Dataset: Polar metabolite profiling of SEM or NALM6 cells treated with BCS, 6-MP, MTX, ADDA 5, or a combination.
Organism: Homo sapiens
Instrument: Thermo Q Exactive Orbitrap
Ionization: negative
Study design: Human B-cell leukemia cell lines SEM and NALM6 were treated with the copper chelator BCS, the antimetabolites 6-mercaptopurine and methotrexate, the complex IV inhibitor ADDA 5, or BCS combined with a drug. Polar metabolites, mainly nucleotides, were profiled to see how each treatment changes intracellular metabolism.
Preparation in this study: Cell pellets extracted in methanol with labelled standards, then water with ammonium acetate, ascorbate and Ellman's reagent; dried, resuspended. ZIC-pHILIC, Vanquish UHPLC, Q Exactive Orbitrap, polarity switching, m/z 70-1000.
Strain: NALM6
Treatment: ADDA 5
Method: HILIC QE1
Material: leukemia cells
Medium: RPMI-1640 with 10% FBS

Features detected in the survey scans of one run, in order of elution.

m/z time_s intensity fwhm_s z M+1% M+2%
323.062 371 3.4e6 5 - - -
586.993 371 3.3e6 5 - - -
228.997 371 3.3e6 4 1 15 -
277.038 371 3.0e6 6 1 6 28
397.965 371 2.9e6 6 1 10 -
361.023 371 2.8e6 5 1 11 -
291.009 371 2.6e6 8 1 23 -
378.988 371 2.4e6 8 1 13 36
275.041 371 2.2e6 8 - - -
293.052 371 2.2e6 7 1 12 -
406.044 371 2.0e6 6 - - -
259.046 371 2.0e6 5 - - -
201.041 371 1.9e6 8 - - -
265.057 371 1.8e6 6 - - -
303.036 371 1.8e6 6 - - -
381.971 371 1.8e6 6 - - -
253.003 371 1.6e6 4 - - -
274.026 371 1.6e6 8 1 14 22
291.036 371 1.5e6 10 - - -
231.051 371 1.5e6 8 - - -
489.008 371 1.4e6 5 - - -
297.047 371 1.4e6 5 - - -
593.960 371 1.4e6 6 1 20 5
406.993 371 1.2e6 5 - - -
375.075 371 1.2e6 5 1 20 -
247.046 371 1.2e6 7 - - -
351.012 371 1.1e6 8 1 23 82
493.065 371 1.1e6 8 1 17 -
273.062 371 1.1e6 8 - - -
233.047 371 1.1e6 4 - - -
688.003 371 1.1e6 6 1 35 -
300.019 371 1.1e6 6 - - -
320.043 371 1.0e6 6 - - -
316.740 371 9.8e5 4 - - -
350.993 371 9.8e5 10 - - -
245.039 371 9.7e5 6 - - -
180.013 371 9.7e5 8 - - -
243.051 371 9.6e5 8 - - -
327.960 371 8.6e5 9 - - -
221.031 371 8.4e5 5 - - -
